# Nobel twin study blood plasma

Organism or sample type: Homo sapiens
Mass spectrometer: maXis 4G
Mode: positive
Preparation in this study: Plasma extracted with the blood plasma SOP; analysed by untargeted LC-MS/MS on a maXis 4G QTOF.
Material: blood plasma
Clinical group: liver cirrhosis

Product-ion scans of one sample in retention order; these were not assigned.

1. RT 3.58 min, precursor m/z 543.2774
141.0218[321]|143.0827[232]|159.0296[514]|161.0783[208]|165.0678[208]|166.0284[208]|183.1176[302]|193.0232[198]|211.1440[302]|241.1969[213]|243.1730[287]|269.1907[307]|271.2072[544]|313.2132[351]|331.2269[692]|347.2241[682]|349.2367[400]|365.2327[430]|376.2175[262]|424.8743[203]|433.0718[218]|442.9932[257]|447.1310[237]|453.9467[321]|498.4938[915]|507.5014[999]|507.9932[524]|535.5019[237]

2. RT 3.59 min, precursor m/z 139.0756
82.9484[130]|94.0851[159]|95.0838[156]|121.0527[188]|136.0556[152]|139.0771[999]

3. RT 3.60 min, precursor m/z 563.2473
136.1155[215]|158.0207[175]|199.0215[300]|208.8865[157]|217.0314[246]|241.0009[139]|267.0733[273]|281.3367[134]|293.1378[184]|297.1432[143]|317.1648[152]|337.2038[130]|347.2386[170]|366.1205[224]|381.0258[246]|384.0973[215]|387.1211[139]|387.2177[623]|388.2242[502]|389.9284[134]|405.2236[309]|410.0570[130]|454.2527[157]|463.1753[139]|464.3219[139]|515.0648[134]|560.2885[184]|563.2531[999]

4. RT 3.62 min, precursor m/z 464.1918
95.0486[89]|96.0519[89]|117.0703[103]|120.9577[89]|124.0839[108]|126.1211[108]|137.0611[83]|147.0818[186]|166.0571[111]|203.0728[999]|204.0725[191]|205.7755[83]|210.0771[92]|245.1857[86]|288.1626[910]|289.1690[380]|290.1541[89]|299.1410[94]|325.0887[97]|330.1633[117]|333.0913[89]|339.2272[111]|390.8823[114]|408.8133[94]|444.2996[105]|449.1123[111]|457.0629[94]|464.1966[902]

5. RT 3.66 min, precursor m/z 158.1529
106.9922[67]|116.1057[59]|133.9726[40]|139.0751[129]|140.0001[59]|141.9591[59]|158.1542[999]

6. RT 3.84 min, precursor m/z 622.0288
182.9656[26]|187.9460[29]|204.9771[40]|228.9064[33]|241.9454[29]|243.9386[52]|245.9384[37]|246.9218[34]|247.9315[42]|272.9316[25]|274.9354[80]|285.9514[29]|287.9417[43]|289.9478[27]|331.9609[45]|351.9601[41]|352.9404[40]|391.9766[27]|393.9720[30]|402.1689[25]|413.9807[26]|475.9909[45]|477.9901[60]|478.9940[27]|540.0048[180]|557.9968[36]|585.0911[26]|622.0272[999]

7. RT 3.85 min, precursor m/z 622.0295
80.9496[15]|110.0786[14]|125.9931[28]|133.0310[14]|142.9404[24]|229.9188[17]|247.9890[17]|268.1023[16]|269.9399[20]|274.9326[25]|288.9290[27]|289.9413[26]|290.9237[25]|303.1067[14]|329.9564[19]|331.9434[15]|334.0036[22]|363.2024[22]|393.1142[17]|393.9625[25]|413.9854[20]|456.9781[25]|475.9952[25]|477.9922[53]|506.9812[17]|540.0024[100]|558.0206[23]|622.0295[999]

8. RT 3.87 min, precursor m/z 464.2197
84.0811[135]|135.0761[146]|161.0790[92]|185.0115[100]|193.0667[92]|196.0618[106]|198.1135[100]|217.0274[89]|217.1046[92]|221.0526[74]|237.1025[92]|238.1039[117]|269.1253[97]|287.1230[92]|289.1838[77]|297.1258[175]|298.1234[92]|316.0463[109]|362.1551[123]|363.0262[117]|410.9441[103]|413.1859[97]|421.9200[115]|423.9900[109]|443.2074[77]|454.7999[77]|461.2705[103]|464.2220[999]

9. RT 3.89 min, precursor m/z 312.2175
85.0276[298]|86.0352[41]|111.1077[31]|123.1203[33]|130.1597[30]|133.0657[40]|143.0947[29]|144.1021[33]|148.0726[25]|151.1124[32]|159.0974[21]|170.9118[23]|175.0742[26]|194.0770[34]|202.1044[27]|210.1161[24]|218.0856[43]|251.0770[28]|252.2265[33]|253.1479[21]|256.9292[37]|261.0995[25]|270.0679[29]|271.1708[23]|294.0492[36]|303.1179[23]|310.1989[52]|312.2186[999]

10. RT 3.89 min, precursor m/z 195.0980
113.9631[280]|135.0418[999]|137.0893[307]|141.0560[377]|153.0067[140]|179.0918[114]|179.1422[245]

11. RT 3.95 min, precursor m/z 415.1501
99.9809[87]|115.0788[94]|120.9939[81]|136.9326[71]|137.0952[87]|142.9162[81]|142.9385[999]|144.9328[113]|154.9396[68]|172.0310[76]|179.1033[142]|184.0767[113]|186.1261[94]|214.1678[79]|218.1155[113]|227.0743[107]|228.1119[89]|242.0461[76]|258.8710[89]|259.0866[207]|270.9805[71]|315.1518[79]|321.2074[84]|332.0016[89]|357.2326[79]|380.9488[84]|413.1673[113]|415.1525[186]

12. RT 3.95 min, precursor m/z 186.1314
75.0236[147]|84.9562[100]|99.0624[154]|105.9353[110]|114.9536[130]|116.9500[120]|125.0123[170]|126.0772[140]|138.0273[190]|139.9989[160]|143.9999[97]|145.1046[110]|162.0053[67]|163.1148[999]|163.9375[110]|167.9748[43]|169.9107[124]|173.0324[127]|181.1185[40]|181.9576[77]|186.1302[364]

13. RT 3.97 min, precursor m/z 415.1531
115.0539[140]|141.0157[92]|142.9365[999]|144.9318[81]|158.1059[81]|194.1883[75]|194.9949[84]|197.0455[84]|211.0574[89]|213.1441[112]|247.1279[126]|249.0339[117]|259.0935[126]|271.1036[87]|329.1991[106]|330.0733[87]|332.9854[89]|335.9893[98]|345.1264[78]|357.1290[95]|359.2436[142]|375.9373[117]|376.9929[92]|384.9819[81]|400.2184[92]|413.1577[78]|413.2774[142]|415.1487[206]

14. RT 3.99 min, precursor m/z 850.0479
155.9507[54]|225.9292[54]|248.9171[47]|255.1477[51]|299.2438[51]|299.9233[47]|319.9370[68]|324.1516[68]|325.2164[48]|339.2224[48]|364.0667[50]|401.1091[59]|412.9168[50]|446.2824[58]|512.0156[66]|543.9787[82]|555.3199[71]|563.4433[59]|675.9788[83]|691.5052[78]|791.2723[51]|807.9123[67]|808.0009[999]|808.9354[59]|808.9967[166]|841.7932[59]|844.6423[59]|850.0550[162]

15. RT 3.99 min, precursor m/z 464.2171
109.0997[210]|123.0811[132]|149.1321[163]|166.8898[125]|167.0699[98]|172.1118[102]|181.1219[102]|208.9919[142]|210.0866[115]|232.0605[122]|260.8011[203]|297.1220[217]|301.1668[95]|305.2196[122]|306.0136[119]|308.7661[115]|323.1607[105]|332.1841[108]|345.1848[108]|384.1123[129]|385.1082[125]|401.0116[149]|403.3259[105]|404.1890[108]|427.1435[98]|430.2878[122]|445.2088[102]|464.2212[999]

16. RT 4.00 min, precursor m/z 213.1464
83.0209[34]|84.9583[14]|114.9524[37]|115.9580[28]|123.0293[39]|125.9851[141]|129.9765[31]|131.9293[21]|131.9729[34]|143.9968[34]|145.0016[33]|149.9409[112]|154.1317[41]|161.9933[44]|169.1215[29]|171.1058[24]|181.1589[26]|188.9626[37]|195.2339[36]|197.1363[37]|199.1413[42]|200.0656[43]|204.0486[11]|208.0418[37]|213.1475[999]

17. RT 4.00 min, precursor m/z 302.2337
85.0276[325]|86.0341[62]|87.0564[54]|90.0496[51]|97.8651[76]|101.0711[43]|128.0646[54]|143.0060[53]|144.8900[32]|145.0999[57]|169.0693[27]|173.1005[56]|175.0235[41]|203.0399[61]|204.9745[59]|205.1143[19]|215.0694[59]|223.0891[35]|237.0184[54]|243.1617[244]|259.1429[41]|266.9678[61]|270.1918[41]|279.0403[43]|281.0348[48]|283.1606[37]|285.1822[137]|302.2376[999]

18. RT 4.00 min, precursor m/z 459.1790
95.0443[98]|116.0651[111]|142.9376[999]|143.9431[111]|160.9474[164]|166.0885[98]|205.1274[79]|213.1610[85]|217.2001[75]|249.1373[85]|255.0734[79]|255.2083[200]|265.0988[79]|281.2349[118]|283.0745[88]|286.0333[85]|287.2031[141]|289.9633[88]|339.2270[131]|340.2279[115]|345.4162[138]|346.8578[118]|357.1173[98]|387.6526[144]|399.1811[92]|437.9702[115]|456.2775[95]|459.1776[154]

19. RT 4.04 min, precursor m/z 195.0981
80.9473[638]|98.9840[234]|109.1002[425]|113.9612[510]|134.9977[957]|139.1091[999]|141.0215[765]|153.0549[701]|154.9658[617]|169.0900[744]|177.0560[765]|181.0963[914]|182.0616[553]|191.0238[893]

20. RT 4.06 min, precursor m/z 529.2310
81.0722[108]|143.0947[86]|150.1298[79]|160.1165[79]|161.9417[133]|163.0728[84]|172.9435[93]|174.0677[96]|197.0810[999]|198.0858[320]|209.0862[76]|229.0906[76]|229.1977[103]|229.9358[84]|235.0916[93]|237.1152[96]|239.0854[84]|241.1609[81]|248.0719[108]|254.2055[98]|291.1903[96]|293.0768[96]|310.2694[108]|332.2432[106]|335.1801[157]|353.1928[84]|491.1077[84]|527.2953[96]

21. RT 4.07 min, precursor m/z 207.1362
115.0365[56]|125.9836[80]|126.9951[40]|131.0734[75]|139.1111[75]|146.9920[55]|147.0203[71]|149.0190[121]|164.0673[48]|164.9933[46]|174.9984[41]|183.0211[51]|187.0680[51]|190.8416[68]|199.1062[28]|200.0085[94]|207.1383[999]

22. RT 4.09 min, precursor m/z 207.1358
83.0209[33]|115.9974[46]|128.9934[82]|130.0622[53]|133.0618[53]|139.0743[53]|143.9949[35]|145.0531[74]|145.1025[72]|146.1060[53]|161.1374[192]|165.0519[41]|174.9895[39]|176.0242[59]|178.0762[69]|181.1275[72]|182.1211[85]|188.0595[31]|189.0683[38]|190.0809[49]|199.1372[69]|201.0309[62]|207.1368[999]

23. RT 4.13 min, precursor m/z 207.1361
81.0292[40]|82.9416[67]|88.0491[42]|89.0392[36]|99.0502[71]|111.0814[51]|125.0004[72]|133.0988[43]|135.0805[28]|149.0202[47]|163.1450[40]|164.1205[61]|165.0084[35]|165.0923[28]|166.1215[56]|167.0350[39]|183.0016[58]|184.9933[64]|189.0223[31]|190.0833[31]|194.8593[53]|207.1365[999]

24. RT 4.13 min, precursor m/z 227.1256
80.0581[434]|102.9731[660]|111.0938[471]|116.9512[415]|124.0549[999]|143.9929[566]|146.0740[377]|159.9897[716]|171.0872[679]|175.1113[264]|182.0950[415]|184.9220[377]|184.9936[641]|191.1056[754]|204.1393[886]|204.9692[792]|210.1532[792]

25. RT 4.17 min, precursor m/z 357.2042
99.0798[186]|101.9817[76]|125.9488[120]|131.9630[159]|171.0860[126]|172.0092[90]|189.1264[83]|194.1466[113]|196.9206[46]|197.0758[116]|210.9884[63]|241.1406[146]|252.1243[129]|253.0372[80]|255.1333[83]|268.9812[73]|272.2324[136]|282.9451[110]|295.2081[123]|296.9131[80]|297.1936[80]|299.1991[169]|354.9962[80]|355.2555[70]|357.2015[999]

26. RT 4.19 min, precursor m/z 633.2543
120.0797[93]|158.0913[100]|162.0926[146]|194.0981[91]|197.0901[86]|225.1006[146]|226.0859[241]|241.1032[113]|243.1164[82]|269.0896[91]|270.1025[115]|271.1074[372]|297.1275[82]|313.1240[91]|315.1563[82]|321.0201[91]|345.1446[999]|346.1494[155]|349.1383[82]|427.1475[84]|428.0878[84]|461.3254[171]|467.2043[86]|511.9754[82]|520.3560[86]|522.1629[84]|597.2310[113]|633.2529[494]

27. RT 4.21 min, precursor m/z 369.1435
123.0426[230]|133.1367[250]|137.0595[211]|153.0961[149]|162.0703[125]|163.0595[149]|189.0349[211]|189.0667[216]|205.0917[125]|216.1117[135]|223.1325[139]|225.0230[125]|226.9960[163]|246.9691[130]|248.1825[154]|250.8806[163]|263.1409[159]|299.0340[159]|311.1295[230]|322.0140[163]|337.1229[999]|339.2306[178]|345.2301[154]|350.9575[183]|351.1116[159]|355.0673[173]|367.2109[288]|369.1443[893]

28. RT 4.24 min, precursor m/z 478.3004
123.0472[98]|130.0603[86]|147.1095[135]|165.0931[101]|188.9112[72]|216.0535[84]|223.9790[94]|229.1435[103]|299.0701[98]|317.1446[82]|318.1620[199]|324.1836[79]|326.9990[108]|329.9940[120]|349.1738[86]|372.7109[120]|377.1702[86]|380.3342[999]|381.3317[420]|382.3390[77]|386.8978[118]|398.3419[646]|399.3593[149]|420.9229[118]|435.1162[84]|443.1815[79]|451.1906[98]|478.3018[918]

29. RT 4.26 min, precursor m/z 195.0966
80.9476[552]|125.9712[477]|132.9725[522]|135.0453[910]|138.0641[298]|145.0275[477]|153.0231[552]|153.9321[313]|154.9817[298]|176.0899[626]|182.9170[283]|189.0443[462]|191.1298[268]|192.0323[343]|195.0947[999]

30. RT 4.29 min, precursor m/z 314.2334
85.0293[582]|129.0566[85]|135.1614[71]|141.0984[90]|144.0631[57]|144.9949[59]|145.0475[80]|157.0472[78]|162.1094[94]|183.9820[85]|191.1012[52]|192.9240[59]|193.0471[94]|195.0035[59]|212.9780[155]|216.9502[57]|241.1894[59]|243.0582[80]|250.0866[85]|255.1630[186]|269.1237[73]|279.1119[94]|289.1324[78]|297.1188[73]|298.2716[59]|299.0863[80]|302.1187[59]|314.2355[999]

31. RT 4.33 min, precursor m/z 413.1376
91.0541[52]|97.0658[43]|133.1007[45]|142.9389[999]|144.0902[46]|145.0960[124]|146.1030[54]|159.1134[59]|160.9477[126]|171.1208[84]|190.9832[51]|198.1404[55]|212.1573[49]|213.1632[74]|214.1676[150]|215.0975[45]|227.1745[46]|231.0444[46]|241.0453[51]|253.1960[192]|254.1675[51]|254.1976[271]|271.2050[95]|272.2109[130]|352.1680[185]|353.1577[66]|370.1762[44]|413.1406[246]

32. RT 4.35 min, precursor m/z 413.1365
91.0505[33]|111.0085[61]|120.0883[42]|123.0857[54]|123.1223[36]|142.9384[999]|143.0825[33]|144.9335[100]|160.9516[77]|169.0544[60]|176.1503[38]|197.1295[113]|198.1409[58]|199.1489[33]|213.1634[90]|214.1622[61]|253.1977[74]|254.2039[64]|255.2022[66]|263.2038[36]|271.2087[55]|272.2076[93]|295.2481[42]|338.2215[45]|352.1692[186]|353.1932[42]|411.1700[44]|413.1343[175]

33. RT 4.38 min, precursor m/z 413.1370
95.0836[80]|105.0701[87]|113.9625[82]|119.0889[87]|142.9388[999]|144.9366[82]|172.1231[72]|179.1074[75]|197.1334[167]|213.1656[140]|227.1745[87]|237.1669[72]|261.1054[85]|271.2117[72]|313.1306[80]|325.9793[92]|330.8824[80]|331.2172[97]|337.2182[75]|346.1015[70]|352.1828[140]|353.2007[85]|361.0956[70]|371.1888[92]|388.0300[127]|398.9360[75]|411.0471[75]|413.1421[172]

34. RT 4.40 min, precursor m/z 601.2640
177.1189[111]|225.0986[198]|228.1096[116]|241.1329[136]|243.1117[106]|251.1055[111]|267.1139[151]|270.1036[116]|277.3303[124]|285.1241[136]|297.1267[448]|298.9227[143]|299.1381[601]|301.1622[104]|313.1260[119]|313.1564[121]|315.0897[119]|373.0705[121]|405.2048[106]|451.1976[106]|463.2019[168]|540.1730[114]|566.2460[166]|568.2392[139]|583.2590[121]|584.2564[106]|599.2446[235]|601.2686[999]

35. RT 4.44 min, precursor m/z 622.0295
145.1040[46]|191.9655[43]|206.9665[29]|208.9220[34]|209.9577[38]|212.9146[35]|229.9229[43]|243.9414[68]|245.9359[35]|247.9241[47]|248.9151[38]|265.9488[29]|267.9381[29]|274.9335[37]|289.9420[32]|309.2528[71]|309.9464[70]|310.2607[33]|349.9622[30]|355.2673[35]|413.9863[31]|415.9652[32]|448.3062[137]|449.3062[40]|455.9928[35]|477.9830[53]|539.9990[110]|622.0262[999]

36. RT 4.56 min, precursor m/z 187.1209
84.9570[76]|97.0647[66]|100.9931[69]|125.9838[84]|127.0928[111]|128.9456[64]|129.9481[81]|130.9405[62]|135.1162[172]|143.0691[135]|143.9966[91]|144.9680[62]|147.0534[76]|160.0020[133]|162.0120[84]|163.1149[157]|171.1322[79]|176.0027[86]|176.0705[140]|181.1237[157]|183.0218[123]|185.0481[81]|187.1219[999]

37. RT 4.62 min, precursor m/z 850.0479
82.9482[43]|161.1355[46]|164.1170[58]|166.1091[51]|181.0891[55]|197.0961[48]|224.9417[61]|230.9208[43]|245.9361[65]|247.0064[46]|249.1940[62]|273.1585[58]|306.1389[91]|307.0320[55]|328.9700[109]|411.8504[50]|436.9385[64]|478.1219[47]|478.1953[54]|525.6352[50]|552.0180[44]|675.9861[97]|701.1463[46]|803.3508[51]|807.9991[999]|809.0257[151]|809.1841[48]|850.0510[164]

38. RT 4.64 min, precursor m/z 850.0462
121.0984[41]|151.0065[40]|155.9815[49]|218.8953[40]|219.0203[42]|227.9269[102]|232.9183[43]|236.9606[45]|237.9739[42]|238.8528[41]|239.0354[72]|259.9480[41]|289.9555[46]|359.9447[65]|368.9122[40]|417.0391[45]|472.2082[51]|543.9666[55]|639.0789[55]|644.7707[46]|662.1048[54]|675.9714[65]|687.2105[63]|807.9984[999]|808.9644[101]|809.0126[104]|835.0850[77]|850.0468[178]

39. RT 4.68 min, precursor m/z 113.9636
74.9732[65]|80.9673[30]|90.9481[128]|113.9631[999]

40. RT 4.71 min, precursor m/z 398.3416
82.9452[52]|131.0506[110]|196.1212[72]|207.1808[102]|225.0993[50]|237.0737[107]|246.1107[154]|249.1088[77]|256.9654[66]|264.9133[77]|273.1433[61]|291.1101[50]|295.1468[72]|299.1205[99]|311.1887[55]|326.0270[129]|331.9769[52]|340.2247[96]|343.0710[55]|355.0284[72]|355.2639[77]|357.0852[50]|361.8755[96]|382.2004[102]|396.2456[55]|398.3387[999]

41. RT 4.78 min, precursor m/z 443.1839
142.9202[126]|142.9397[999]|144.0905[144]|144.9330[103]|160.9449[162]|169.0993[135]|202.0496[103]|208.0179[103]|209.1191[95]|228.9685[112]|271.9808[126]|284.2419[140]|322.9881[140]|339.2172[90]|434.2825[149]|438.9669[108]

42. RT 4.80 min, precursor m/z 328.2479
85.0274[380]|86.0310[44]|111.0722[29]|146.9589[50]|157.0839[36]|182.9962[27]|204.7947[26]|218.8680[29]|221.0836[46]|223.1481[27]|267.1240[33]|269.1755[63]|273.0819[43]|282.0055[50]|286.8333[52]|287.9825[65]|293.0699[40]|304.1978[40]|312.1382[29]|315.1728[44]|328.2500[999]

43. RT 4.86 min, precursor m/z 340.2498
85.0278[315]|97.0662[88]|116.9571[50]|131.0021[69]|131.0844[74]|133.1035[74]|137.0940[82]|151.1498[74]|181.0776[59]|191.0930[38]|211.1248[105]|212.0963[53]|216.1508[61]|237.2256[84]|257.1387[53]|258.2315[53]|274.0924[61]|282.0737[53]|283.1424[42]|289.3237[34]|290.1388[42]|296.0898[34]|301.1060[46]|315.0705[44]|318.9474[74]|321.1336[44]|324.1299[109]|340.2521[999]

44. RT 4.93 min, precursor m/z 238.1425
108.0816[54]|123.0785[135]|136.1111[126]|141.0236[70]|148.0727[65]|154.9781[79]|178.1233[715]|195.9665[61]|203.1386[59]|213.9468[92]|219.1400[61]|232.1611[70]|238.1438[999]

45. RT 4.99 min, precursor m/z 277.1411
106.1407[29]|183.1012[55]|209.1351[63]|212.0048[65]|221.0477[55]|235.1718[49]|245.1519[51]|255.0901[25]|257.1888[39]|258.9819[90]|277.1427[999]

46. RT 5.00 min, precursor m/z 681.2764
86.0983[67]|129.1038[114]|136.0758[64]|146.0580[69]|157.0590[64]|188.8490[73]|200.0882[75]|210.1306[97]|212.1243[85]|225.0953[85]|239.1201[84]|240.1211[321]|271.1442[90]|285.1216[277]|299.1388[999]|300.1467[244]|341.1491[78]|346.1541[72]|369.1411[97]|411.1502[110]|429.1187[87]|429.1708[417]|430.1690[279]|465.0476[64]|620.4897[78]|643.2250[62]|649.2528[75]|669.8683[100]

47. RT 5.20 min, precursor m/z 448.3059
111.0746[123]|117.0720[123]|118.0869[127]|133.0991[145]|134.0693[112]|145.0966[190]|146.1102[138]|147.1177[239]|148.1181[134]|168.0533[119]|172.9457[145]|173.1363[116]|183.1292[130]|213.1655[127]|216.1283[145]|236.1581[183]|239.1124[179]|243.1720[112]|289.2209[157]|308.1554[123]|309.2584[671]|355.2654[440]|373.2838[231]|416.7358[186]|428.3003[164]|429.2030[119]|431.3043[127]|448.3099[999]

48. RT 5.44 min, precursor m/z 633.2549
136.0764[61]|187.0869[88]|188.0683[38]|190.0881[82]|194.0937[36]|205.1010[43]|224.0978[40]|225.0992[64]|226.1100[40]|240.1234[99]|241.1319[51]|253.1038[37]|255.1164[110]|257.1287[53]|267.1140[54]|271.1080[66]|271.1428[128]|273.1275[45]|283.1042[40]|285.1222[76]|287.1255[39]|299.1388[628]|300.1438[71]|327.1405[67]|381.1438[49]|427.1614[67]|429.1692[86]|633.2568[999]

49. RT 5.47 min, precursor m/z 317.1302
120.0895[153]|129.0726[144]|130.0539[201]|133.9662[175]|137.0767[126]|148.0772[157]|163.0864[118]|188.0926[140]|191.0806[122]|194.8686[179]|208.9460[175]|222.9593[148]|229.0676[175]|241.1504[161]|248.1221[144]|257.2516[183]|266.1422[170]|272.1389[236]|276.0486[148]|278.1179[153]|281.0974[201]|282.1168[140]|287.1200[231]|288.1458[157]|299.1382[999]|300.1466[122]|305.1341[153]|308.1237[140]

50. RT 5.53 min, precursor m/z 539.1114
104.1067[123]|170.1086[41]|184.0730[507]|185.0780[48]|283.0472[41]|314.1242[58]|345.0657[51]|377.4651[58]|394.0919[67]|402.2978[44]|406.1036[95]|411.0769[45]|420.0731[70]|422.0916[96]|424.1167[47]|438.0849[61]|451.1189[55]|464.0978[49]|480.1006[60]|481.0961[46]|482.1072[77]|498.4962[136]|507.4984[118]|509.0989[49]|518.3307[133]|519.3287[100]|537.0952[101]|539.1133[999]

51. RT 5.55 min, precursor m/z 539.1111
99.0420[81]|130.0270[81]|149.1309[102]|180.0846[74]|181.0851[74]|184.0742[368]|268.1551[75]|297.2593[75]|314.1607[70]|325.0609[84]|345.9813[88]|359.1584[70]|368.0438[75]|422.0883[160]|423.0739[107]|428.0746[74]|433.0807[82]|439.0862[79]|468.2229[82]|480.0957[72]|489.9006[70]|498.9939[74]|505.2494[82]|507.4993[314]|508.0005[109]|518.3208[96]|519.5016[107]|539.1132[999]
